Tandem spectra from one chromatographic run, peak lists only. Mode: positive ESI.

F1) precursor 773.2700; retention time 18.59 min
599.4780 116
631.4761 126
643.4233 160
649.6188 522
688.0255 165
713.4162 737
714.5533 999
754.9296 150
755.7081 693
756.6443 575

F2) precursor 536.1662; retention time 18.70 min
147.0660 148
149.0452 433
221.0848 133
223.0644 94
281.0519 999
299.0623 638
326.9665 115
341.0185 168
344.9771 157
415.0377 455

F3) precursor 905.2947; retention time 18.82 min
755.6636 144
780.7192 366
781.5916 272
782.7915 131
804.5505 144
845.6082 172
847.7379 129
886.6611 134
887.7177 999
888.8282 535

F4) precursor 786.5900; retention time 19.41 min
183.9979 999
185.0390 295
185.9882 98
727.4999 29

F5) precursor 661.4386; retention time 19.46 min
493.2515 240
549.3144 836
605.3772 999
661.4393 491

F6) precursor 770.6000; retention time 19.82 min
184.0168 999
185.0253 257
186.0148 88
646.6396 33

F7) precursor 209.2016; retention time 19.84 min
100.1233 165
124.1464 95
139.1381 264
149.1230 523
153.1943 138
167.1636 589
181.1622 70
182.1979 619
191.0483 999
192.2065 156

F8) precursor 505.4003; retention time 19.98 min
345.2765 46
427.4853 55
445.2318 95
447.2029 156
461.2356 67
470.2532 57
487.3587 242
488.2894 384
489.0786 42
497.0169 999

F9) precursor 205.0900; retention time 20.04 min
121.1588 58
135.0797 66
145.0691 55
159.1167 126
163.0750 85
163.1124 181
176.8478 63
187.1124 127
200.8255 60
205.0863 999

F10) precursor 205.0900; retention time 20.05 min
123.1106 31
145.0960 128
149.0337 999
159.1343 109
161.1435 128
163.1751 203
164.0754 249
177.1623 56
187.2156 292
188.0418 61

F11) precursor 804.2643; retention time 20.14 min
237.1024 180
311.1011 23
533.1650 24
754.6637 176
755.3186 999

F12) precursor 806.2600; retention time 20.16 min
163.0607 32
237.0800 999
238.0806 272
239.0766 274
311.0992 65
312.0988 25
313.0964 27

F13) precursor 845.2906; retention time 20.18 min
478.4844 490
479.4780 147
504.4138 744
505.3720 198
589.3572 142
760.8364 136
774.8006 288
783.6572 133
784.7261 999
785.6918 897

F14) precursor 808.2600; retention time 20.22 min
146.9825 55
163.0603 21
184.0732 55
237.0798 999
238.0802 442
239.0763 683
240.0774 118
241.0740 47
311.1002 39
313.0944 49

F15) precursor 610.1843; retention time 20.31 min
149.0453 173
221.0850 361
239.0957 98
266.9998 151
281.0520 238
285.0106 281
299.0625 153
355.0708 999
400.9856 180
415.0380 104

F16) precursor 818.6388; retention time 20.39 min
119.8689 59
149.1454 63
184.0736 999
247.8265 69
288.7722 62
478.3273 108
489.7816 63
504.3437 341
546.9729 71
609.7081 58

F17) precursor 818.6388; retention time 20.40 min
184.1112 474
478.3660 310
504.3732 999
633.6833 629
676.9713 495
677.7348 704
759.5331 643
760.6187 766
800.9159 276
801.6561 634

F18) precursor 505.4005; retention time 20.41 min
235.0999 121
364.4047 307
412.8761 130
445.3231 202
446.3197 195
447.2560 336
487.4069 763
488.3840 649
496.8622 999
497.5553 497

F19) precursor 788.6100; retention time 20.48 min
184.0500 999
185.0264 273
186.0185 102
771.5858 27

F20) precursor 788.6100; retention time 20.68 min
125.0002 41
184.0739 999
185.0773 247
186.0781 101

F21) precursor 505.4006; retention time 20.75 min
235.1805 46
364.2058 55
431.1774 55
445.1866 129
446.1470 95
447.2573 493
449.4460 125
487.3585 385
488.3582 460
497.0767 999

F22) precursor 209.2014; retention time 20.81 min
123.1472 44
124.0845 103
135.1582 60
149.0516 718
151.1185 53
152.1165 378
167.1481 359
182.2184 563
191.0974 999
192.2277 252

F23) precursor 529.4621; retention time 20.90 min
149.0479 75
167.0971 72
203.0983 42
205.2209 33
219.1979 144
259.1744 94
399.3472 279
417.3425 999
473.4014 93
487.4967 252

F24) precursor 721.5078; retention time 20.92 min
283.2866 77
559.6140 57
597.5812 54
660.0656 57
661.3684 130
663.4730 126
686.3253 58
703.6758 182
704.6102 120
721.4969 999

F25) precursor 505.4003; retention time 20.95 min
235.1398 93
385.0214 76
417.1138 58
445.3065 175
446.4705 68
447.3117 110
449.3611 204
487.2903 489
488.3206 371
497.0134 999

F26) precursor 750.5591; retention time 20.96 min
184.0738 999
185.0775 186
186.0780 58

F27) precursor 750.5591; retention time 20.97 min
184.0925 999
185.1168 185
364.3505 48
387.3522 50
496.3760 43
625.5728 45
626.5670 64
663.5555 358
690.6376 61
732.3747 88

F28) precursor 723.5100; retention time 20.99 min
599.6196 82
607.5944 34
608.6429 82
625.7275 39
663.4741 526
664.5138 999
665.5577 37
704.7995 34
705.5738 291
706.5807 219

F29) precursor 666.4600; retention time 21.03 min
553.4085 69
554.3922 103
608.7499 57
609.6580 467
610.4583 999
611.1091 25

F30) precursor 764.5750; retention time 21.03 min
102.1278 999
184.0738 53

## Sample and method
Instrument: LTQ Velos ETD
This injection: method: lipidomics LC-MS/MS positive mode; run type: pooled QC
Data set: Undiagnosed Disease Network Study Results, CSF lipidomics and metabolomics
